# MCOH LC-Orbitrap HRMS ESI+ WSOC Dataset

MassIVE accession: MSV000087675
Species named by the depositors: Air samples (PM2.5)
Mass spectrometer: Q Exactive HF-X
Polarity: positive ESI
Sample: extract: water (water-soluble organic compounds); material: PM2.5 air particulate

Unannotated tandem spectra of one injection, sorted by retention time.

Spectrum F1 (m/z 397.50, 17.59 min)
55.0546; 30 / 57.0702; 27 / 59.0607; 100 / 67.0544; 24 / 69.0700; 19 / 71.0856; 18 / 79.0591; 24 / 81.0773; 23 / 89.0659; 25 / 91.0595; 31 / 95.0899; 19 / 105.0712; 17 / 133.0860; 14 / 385.1784; 19

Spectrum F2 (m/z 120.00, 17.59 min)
53.0390; 20 / 55.0546; 100 / 58.0291; 18 / 58.0654; 25 / 59.0494; 59 / 65.0388; 51 / 67.0544; 37 / 79.0591; 28 / 81.0773; 23 / 83.0931; 16 / 91.0595; 39 / 95.0535; 19 / 98.9876; 45 / 100.0791; 35

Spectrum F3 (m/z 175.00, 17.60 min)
53.0025; 2 / 53.0390; 3 / 55.0546; 56 / 65.0388; 3 / 83.0931; 100 / 84.0956; 7 / 98.0998; 2 / 100.1155; 59 / 101.1178; 4 / 121.0285; 2 / 149.0234; 4 / 163.0389; 3

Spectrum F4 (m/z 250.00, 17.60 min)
55.0546; 60 / 57.0702; 82 / 67.0544; 42 / 69.0700; 44 / 71.0856; 53 / 79.0591; 42 / 81.0773; 56 / 89.0658; 79 / 91.0595; 72 / 95.0899; 71 / 107.0715; 100 / 149.0234; 52 / 206.1904; 48 / 228.2323; 61

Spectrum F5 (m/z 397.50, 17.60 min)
55.0546; 28 / 57.0702; 28 / 59.0606; 100 / 67.0544; 22 / 69.0700; 17 / 71.0856; 19 / 79.0591; 21 / 81.0773; 23 / 89.0658; 28 / 91.0594; 28 / 95.0899; 19 / 105.0712; 17 / 133.0859; 16 / 385.1783; 17

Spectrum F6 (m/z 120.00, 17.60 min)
53.0390; 19 / 55.0546; 100 / 58.0290; 23 / 58.0654; 27 / 59.0494; 74 / 65.0388; 54 / 67.0544; 38 / 69.0700; 21 / 79.0591; 29 / 81.0773; 22 / 91.0595; 41 / 95.0536; 21 / 98.9876; 41 / 100.0792; 49

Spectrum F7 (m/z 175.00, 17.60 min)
53.0026; 2 / 53.0389; 3 / 55.0546; 59 / 56.0579; 3 / 65.0388; 4 / 81.0773; 2 / 83.0931; 100 / 84.0956; 7 / 91.0595; 2 / 100.1155; 62 / 101.1178; 4 / 121.0286; 2 / 149.0235; 4 / 163.0390; 3

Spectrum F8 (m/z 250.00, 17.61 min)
55.0546; 50 / 57.0702; 71 / 67.0544; 38 / 69.0700; 34 / 71.0856; 45 / 79.0591; 35 / 81.0773; 45 / 89.0658; 69 / 91.0595; 53 / 95.0899; 56 / 107.0715; 92 / 109.1013; 35 / 149.0235; 40 / 228.2323; 100

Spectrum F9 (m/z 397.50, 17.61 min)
55.0546; 30 / 57.0702; 30 / 59.0607; 100 / 67.0544; 22 / 69.0700; 20 / 71.0856; 22 / 79.0591; 24 / 81.0773; 24 / 89.0658; 37 / 91.0595; 34 / 95.0899; 20 / 105.0712; 18 / 297.2404; 18 / 385.1783; 23

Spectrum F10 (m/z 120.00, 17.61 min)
55.0546; 100 / 58.0290; 18 / 58.0654; 27 / 59.0494; 68 / 59.0732; 19 / 65.0387; 52 / 67.0544; 40 / 69.0700; 21 / 79.0590; 36 / 81.0773; 27 / 91.0594; 43 / 95.0535; 18 / 98.9876; 46 / 100.0791; 39

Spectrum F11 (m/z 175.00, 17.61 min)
53.0026; 2 / 53.0390; 4 / 55.0546; 55 / 56.0579; 2 / 65.0388; 4 / 83.0931; 100 / 84.0956; 7 / 98.0998; 2 / 100.1155; 58 / 101.1178; 4 / 149.0234; 4 / 163.0390; 3

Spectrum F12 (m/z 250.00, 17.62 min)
55.0546; 30 / 57.0702; 46 / 67.0544; 24 / 69.0700; 23 / 71.0856; 29 / 79.0591; 23 / 81.0773; 31 / 89.0658; 49 / 91.0595; 39 / 95.0899; 39 / 107.0715; 64 / 109.1013; 25 / 149.0235; 24 / 228.2323; 100

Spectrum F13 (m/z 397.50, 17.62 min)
55.0546; 30 / 57.0702; 32 / 59.0607; 100 / 67.0544; 20 / 69.0700; 19 / 71.0856; 26 / 79.0591; 21 / 81.0773; 21 / 85.1080; 19 / 89.0658; 44 / 91.0595; 30 / 95.0899; 18 / 105.0712; 17 / 385.1786; 18

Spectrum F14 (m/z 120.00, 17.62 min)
53.0390; 21 / 55.0546; 100 / 58.0290; 21 / 58.0654; 24 / 59.0494; 63 / 65.0388; 51 / 67.0544; 39 / 69.0700; 20 / 79.0591; 34 / 81.0773; 27 / 91.0595; 44 / 95.0535; 21 / 98.9876; 41 / 100.0792; 39

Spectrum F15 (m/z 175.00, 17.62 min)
53.0026; 2 / 53.0390; 4 / 55.0546; 60 / 56.0579; 3 / 65.0387; 3 / 83.0931; 100 / 84.0956; 7 / 91.0595; 2 / 98.0998; 2 / 100.1155; 61 / 101.1178; 4 / 121.0285; 2 / 149.0234; 3 / 163.0389; 3

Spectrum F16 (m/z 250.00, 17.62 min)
55.0546; 30 / 57.0702; 41 / 67.0544; 23 / 69.0700; 20 / 71.0856; 27 / 79.0591; 24 / 81.0773; 31 / 89.0658; 45 / 91.0595; 36 / 95.0899; 35 / 107.0715; 57 / 109.1013; 22 / 149.0234; 23 / 228.2323; 100

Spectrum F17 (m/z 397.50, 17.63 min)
55.0546; 32 / 57.0702; 36 / 59.0607; 100 / 67.0544; 21 / 69.0700; 21 / 71.0856; 30 / 79.0591; 22 / 81.0773; 24 / 85.1080; 21 / 89.0658; 51 / 91.0595; 30 / 95.0899; 19 / 297.2404; 18 / 385.1784; 21

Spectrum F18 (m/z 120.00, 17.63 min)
53.0390; 20 / 55.0546; 100 / 58.0290; 19 / 58.0654; 24 / 59.0494; 57 / 65.0388; 51 / 67.0544; 40 / 79.0591; 39 / 81.0773; 30 / 91.0595; 45 / 93.0742; 20 / 95.0535; 20 / 98.9876; 36 / 100.0792; 38

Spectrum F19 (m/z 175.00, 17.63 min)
53.0026; 3 / 53.0390; 4 / 55.0546; 55 / 56.0579; 2 / 65.0388; 3 / 79.0591; 2 / 83.0931; 100 / 84.0956; 7 / 91.0595; 3 / 98.0999; 2 / 100.1156; 63 / 101.1179; 4 / 149.0235; 4 / 163.0391; 3

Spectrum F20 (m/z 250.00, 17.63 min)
55.0546; 36 / 57.0702; 49 / 67.0544; 27 / 69.0700; 25 / 71.0856; 34 / 79.0591; 32 / 81.0773; 37 / 89.0658; 43 / 91.0595; 46 / 95.0899; 41 / 107.0716; 54 / 149.0235; 25 / 228.2324; 100 / 230.1904; 27

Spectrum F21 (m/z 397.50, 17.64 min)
55.0546; 32 / 57.0702; 39 / 59.0607; 100 / 67.0544; 23 / 69.0700; 21 / 71.0856; 30 / 79.0591; 21 / 81.0773; 25 / 85.1080; 22 / 89.0658; 57 / 91.0595; 32 / 95.0899; 20 / 297.2403; 18 / 385.1784; 22

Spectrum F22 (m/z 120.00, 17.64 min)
53.0390; 20 / 55.0546; 100 / 58.0654; 25 / 59.0494; 63 / 65.0388; 50 / 67.0544; 41 / 69.0700; 19 / 79.0591; 36 / 81.0773; 29 / 91.0595; 47 / 93.0742; 21 / 95.0535; 21 / 98.9876; 36 / 100.0791; 31

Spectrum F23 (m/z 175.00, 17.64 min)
53.0026; 2 / 53.0389; 3 / 55.0546; 56 / 65.0388; 4 / 81.0773; 2 / 83.0931; 100 / 84.0956; 7 / 98.0999; 2 / 100.1155; 60 / 101.1178; 4 / 121.0285; 2 / 135.0441; 2 / 149.0234; 4 / 163.0389; 3

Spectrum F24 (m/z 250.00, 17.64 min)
55.0546; 44 / 57.0702; 61 / 67.0544; 37 / 71.0856; 37 / 79.0591; 41 / 81.0773; 44 / 89.0658; 48 / 91.0595; 65 / 95.0899; 50 / 107.0715; 61 / 109.1013; 33 / 149.0235; 33 / 228.2323; 100 / 230.1904; 52

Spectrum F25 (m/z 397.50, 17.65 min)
55.0546; 33 / 57.0702; 38 / 59.0607; 100 / 67.0544; 23 / 69.0700; 23 / 71.0856; 29 / 79.0591; 24 / 81.0773; 24 / 85.1080; 20 / 89.0658; 49 / 91.0595; 31 / 95.0899; 21 / 105.0712; 18 / 109.1013; 17

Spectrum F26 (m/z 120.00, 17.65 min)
53.0390; 22 / 55.0546; 100 / 58.0290; 21 / 58.0654; 25 / 59.0494; 68 / 65.0388; 55 / 67.0544; 40 / 79.0591; 36 / 81.0773; 32 / 91.0595; 46 / 93.0742; 21 / 95.0535; 21 / 98.9876; 37 / 100.0791; 46

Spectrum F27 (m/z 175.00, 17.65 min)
53.0026; 2 / 53.0389; 4 / 55.0546; 56 / 56.0579; 2 / 65.0388; 4 / 79.0591; 2 / 83.0931; 100 / 84.0956; 7 / 91.0595; 2 / 98.0998; 2 / 100.1155; 62 / 101.1178; 4 / 149.0234; 4 / 163.0390; 3

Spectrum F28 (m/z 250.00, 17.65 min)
55.0546; 58 / 57.0702; 79 / 67.0544; 46 / 71.0856; 50 / 79.0591; 49 / 81.0773; 56 / 89.0658; 51 / 91.0595; 81 / 95.0899; 69 / 107.0715; 65 / 109.1013; 44 / 149.0234; 49 / 228.2323; 100 / 230.1903; 74

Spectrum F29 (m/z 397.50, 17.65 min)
55.0546; 37 / 57.0702; 40 / 59.0607; 100 / 67.0544; 25 / 69.0700; 28 / 71.0856; 28 / 79.0591; 24 / 81.0773; 26 / 85.1080; 22 / 89.0658; 50 / 91.0595; 33 / 95.0899; 23 / 105.0712; 18 / 109.1013; 18

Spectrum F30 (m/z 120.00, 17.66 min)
55.0546; 100 / 58.0290; 20 / 58.0654; 24 / 59.0494; 58 / 65.0388; 51 / 67.0544; 37 / 69.0700; 19 / 79.0591; 36 / 81.0773; 27 / 91.0595; 43 / 93.0742; 18 / 95.0535; 18 / 98.9876; 38 / 100.0791; 38

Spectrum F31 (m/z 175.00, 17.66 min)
53.0026; 2 / 53.0389; 3 / 55.0546; 56 / 65.0387; 4 / 79.0591; 2 / 83.0931; 100 / 84.0956; 7 / 91.0595; 2 / 98.0998; 2 / 100.1155; 61 / 101.1178; 4 / 121.0285; 2 / 149.0234; 4 / 163.0390; 3

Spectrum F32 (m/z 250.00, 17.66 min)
55.0546; 72 / 57.0702; 100 / 67.0544; 58 / 69.0700; 56 / 71.0856; 64 / 79.0591; 60 / 81.0773; 69 / 89.0658; 52 / 91.0595; 89 / 95.0899; 80 / 107.0715; 62 / 149.0235; 62 / 228.2323; 96 / 230.1904; 97

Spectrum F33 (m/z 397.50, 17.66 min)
55.0546; 33 / 57.0702; 39 / 59.0607; 100 / 67.0544; 23 / 69.0700; 25 / 71.0856; 30 / 79.0591; 23 / 81.0773; 25 / 85.1080; 20 / 89.0658; 48 / 91.0595; 29 / 95.0899; 22 / 133.0860; 18 / 385.1784; 20

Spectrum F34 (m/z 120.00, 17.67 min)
55.0546; 100 / 58.0290; 21 / 58.0654; 24 / 59.0494; 48 / 65.0388; 49 / 67.0544; 36 / 69.0700; 18 / 79.0591; 33 / 81.0773; 28 / 83.0931; 18 / 91.0595; 41 / 93.0742; 17 / 98.9876; 35 / 100.0791; 41

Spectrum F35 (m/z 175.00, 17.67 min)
53.0026; 2 / 53.0390; 4 / 55.0546; 58 / 56.0579; 2 / 65.0388; 4 / 81.0773; 2 / 83.0931; 100 / 84.0956; 6 / 98.0998; 2 / 100.1155; 58 / 101.1178; 4 / 121.0285; 2 / 149.0234; 3 / 163.0390; 3

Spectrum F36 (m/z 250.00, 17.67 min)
55.0546; 73 / 57.0702; 100 / 67.0544; 57 / 69.0700; 55 / 71.0856; 60 / 79.0591; 58 / 81.0773; 69 / 91.0595; 86 / 95.0899; 82 / 107.0715; 54 / 109.1013; 49 / 149.0235; 61 / 228.2323; 82 / 230.1904; 83

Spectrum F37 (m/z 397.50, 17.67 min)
55.0546; 35 / 57.0702; 47 / 59.0607; 100 / 67.0544; 23 / 69.0700; 28 / 71.0856; 31 / 79.0591; 23 / 81.0773; 26 / 85.1080; 25 / 89.0658; 49 / 91.0595; 28 / 95.0899; 22 / 109.1013; 19 / 385.1785; 19

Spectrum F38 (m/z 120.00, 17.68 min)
53.0389; 19 / 55.0546; 100 / 58.0290; 20 / 58.0654; 25 / 59.0494; 64 / 59.0732; 19 / 65.0388; 52 / 67.0544; 37 / 69.0700; 19 / 79.0591; 37 / 81.0773; 26 / 91.0595; 40 / 98.9876; 36 / 100.0791; 42

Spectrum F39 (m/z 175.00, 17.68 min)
53.0390; 3 / 55.0546; 51 / 56.0579; 2 / 65.0388; 3 / 81.0773; 2 / 83.0931; 100 / 84.0956; 7 / 98.0998; 2 / 100.1155; 58 / 101.1178; 4 / 121.0285; 2 / 149.0235; 4 / 163.0391; 3

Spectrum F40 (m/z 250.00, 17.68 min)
55.0546; 76 / 57.0702; 100 / 67.0544; 59 / 69.0700; 56 / 71.0856; 62 / 79.0591; 57 / 81.0773; 75 / 91.0595; 99 / 95.0899; 80 / 109.1013; 57 / 115.0543; 54 / 149.0235; 68 / 228.2323; 84 / 230.1904; 76

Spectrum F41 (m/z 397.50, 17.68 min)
55.0546; 36 / 57.0702; 50 / 59.0607; 100 / 67.0544; 27 / 69.0700; 28 / 71.0856; 39 / 79.0591; 27 / 81.0773; 27 / 85.1080; 28 / 89.0658; 57 / 91.0595; 34 / 95.0899; 24 / 133.0860; 24 / 385.1783; 20

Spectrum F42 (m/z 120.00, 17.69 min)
53.0390; 18 / 55.0546; 100 / 58.0291; 19 / 58.0654; 28 / 59.0494; 55 / 59.0732; 20 / 65.0388; 55 / 67.0544; 36 / 69.0700; 19 / 79.0591; 35 / 81.0773; 26 / 91.0595; 39 / 98.9876; 35 / 100.0792; 42

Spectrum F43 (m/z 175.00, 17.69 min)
53.0026; 2 / 53.0390; 4 / 55.0546; 54 / 56.0579; 2 / 65.0388; 3 / 83.0931; 100 / 84.0956; 7 / 91.0595; 2 / 98.0999; 2 / 100.1156; 59 / 101.1178; 4 / 121.0286; 2 / 149.0235; 4 / 163.0391; 3

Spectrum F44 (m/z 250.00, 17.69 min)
55.0546; 73 / 57.0702; 100 / 67.0544; 56 / 69.0700; 56 / 71.0856; 66 / 79.0591; 58 / 81.0773; 71 / 91.0595; 91 / 95.0899; 85 / 109.1013; 60 / 128.0621; 50 / 149.0235; 74 / 228.2323; 69 / 230.1904; 65

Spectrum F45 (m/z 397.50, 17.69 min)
55.0546; 36 / 57.0702; 58 / 59.0607; 100 / 67.0544; 26 / 69.0700; 27 / 71.0856; 41 / 79.0591; 27 / 81.0773; 26 / 85.1080; 32 / 89.0658; 61 / 91.0595; 33 / 95.0899; 24 / 105.0712; 21 / 133.0860; 28

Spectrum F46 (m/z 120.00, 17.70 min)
53.0389; 18 / 55.0546; 100 / 58.0290; 19 / 58.0654; 27 / 59.0494; 59 / 59.0732; 18 / 65.0388; 52 / 67.0544; 35 / 69.0700; 20 / 79.0591; 33 / 81.0773; 26 / 91.0595; 37 / 98.9876; 39 / 100.0791; 39

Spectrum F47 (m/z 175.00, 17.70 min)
53.0026; 3 / 53.0390; 4 / 55.0546; 56 / 56.0579; 2 / 63.0231; 2 / 65.0388; 4 / 83.0931; 100 / 84.0956; 7 / 100.1155; 60 / 101.1178; 4 / 121.0285; 3 / 149.0234; 4 / 163.0390; 3

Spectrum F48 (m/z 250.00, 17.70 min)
55.0546; 81 / 57.0702; 96 / 67.0544; 57 / 69.0700; 59 / 71.0856; 64 / 79.0591; 63 / 81.0773; 74 / 91.0595; 100 / 95.0899; 86 / 109.1013; 55 / 115.0543; 57 / 149.0235; 77 / 228.2324; 65 / 230.1904; 54

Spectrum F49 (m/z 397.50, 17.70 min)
55.0546; 40 / 57.0702; 63 / 59.0606; 100 / 67.0544; 28 / 69.0700; 30 / 71.0856; 46 / 79.0591; 31 / 81.0773; 31 / 85.1080; 34 / 89.0658; 67 / 91.0595; 39 / 95.0899; 23 / 105.0712; 22 / 133.0860; 29

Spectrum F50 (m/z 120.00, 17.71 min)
53.0390; 17 / 55.0546; 100 / 58.0654; 29 / 59.0494; 52 / 59.0732; 18 / 65.0388; 54 / 67.0544; 31 / 79.0591; 29 / 81.0773; 23 / 83.0931; 18 / 91.0595; 39 / 95.0535; 21 / 98.9876; 34 / 100.0792; 37

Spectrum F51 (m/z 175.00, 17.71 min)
53.0026; 2 / 53.0390; 4 / 55.0546; 56 / 56.0579; 3 / 63.0231; 2 / 65.0388; 4 / 83.0931; 100 / 84.0956; 6 / 98.0998; 2 / 100.1155; 62 / 101.1178; 4 / 121.0286; 3 / 149.0234; 4 / 163.0392; 4

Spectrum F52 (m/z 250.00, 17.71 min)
55.0546; 80 / 57.0702; 100 / 67.0544; 60 / 69.0700; 63 / 71.0856; 66 / 79.0591; 61 / 81.0773; 77 / 91.0595; 96 / 95.0899; 80 / 109.1013; 63 / 115.0543; 65 / 128.0621; 61 / 149.0235; 85 / 228.2323; 83

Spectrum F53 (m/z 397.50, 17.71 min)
55.0546; 38 / 57.0702; 66 / 59.0607; 100 / 67.0544; 27 / 69.0700; 27 / 71.0856; 44 / 79.0591; 27 / 81.0773; 28 / 85.1080; 34 / 89.0658; 65 / 91.0595; 33 / 95.0899; 23 / 133.0860; 32 / 151.0966; 22

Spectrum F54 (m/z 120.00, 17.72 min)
55.0546; 100 / 58.0290; 19 / 58.0654; 28 / 59.0494; 40 / 59.0732; 21 / 65.0388; 51 / 67.0544; 29 / 79.0591; 31 / 81.0773; 21 / 83.0931; 19 / 91.0595; 38 / 95.0535; 18 / 98.9876; 30 / 100.0791; 40

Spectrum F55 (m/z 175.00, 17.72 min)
53.0026; 3 / 53.0389; 4 / 55.0546; 56 / 56.0579; 3 / 63.0231; 3 / 65.0388; 5 / 83.0931; 100 / 84.0956; 7 / 100.1155; 62 / 101.1178; 4 / 121.0285; 3 / 135.0441; 3 / 149.0234; 5 / 163.0390; 4

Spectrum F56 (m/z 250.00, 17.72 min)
55.0546; 79 / 57.0702; 91 / 67.0544; 60 / 69.0700; 55 / 71.0856; 62 / 79.0591; 62 / 81.0773; 77 / 91.0594; 100 / 95.0899; 82 / 109.1012; 58 / 115.0543; 62 / 128.0621; 61 / 149.0234; 81 / 228.2323; 94

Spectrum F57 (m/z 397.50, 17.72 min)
55.0545; 40 / 57.0701; 69 / 59.0606; 100 / 67.0544; 28 / 69.0700; 28 / 71.0856; 51 / 79.0590; 30 / 81.0773; 30 / 85.1079; 38 / 89.0658; 76 / 91.0595; 37 / 95.0898; 27 / 133.0859; 39 / 151.0965; 26

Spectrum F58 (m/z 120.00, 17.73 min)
55.0546; 100 / 58.0290; 20 / 58.0654; 31 / 59.0494; 55 / 59.0732; 20 / 65.0387; 58 / 67.0544; 35 / 69.0700; 18 / 79.0591; 31 / 81.0773; 25 / 91.0594; 41 / 95.0535; 21 / 98.9876; 37 / 100.0791; 39

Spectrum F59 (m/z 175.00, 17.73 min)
53.0389; 4 / 55.0546; 57 / 56.0579; 2 / 63.0232; 3 / 65.0387; 4 / 83.0931; 100 / 84.0956; 7 / 98.0999; 2 / 100.1155; 58 / 101.1178; 4 / 121.0287; 2 / 135.0441; 2 / 149.0235; 5 / 163.0391; 4

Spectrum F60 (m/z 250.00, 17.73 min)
55.0546; 75 / 57.0702; 92 / 67.0544; 59 / 69.0700; 53 / 71.0856; 58 / 79.0591; 59 / 81.0773; 74 / 91.0595; 100 / 95.0899; 77 / 109.1013; 58 / 115.0543; 64 / 128.0621; 60 / 149.0235; 80 / 228.2323; 100
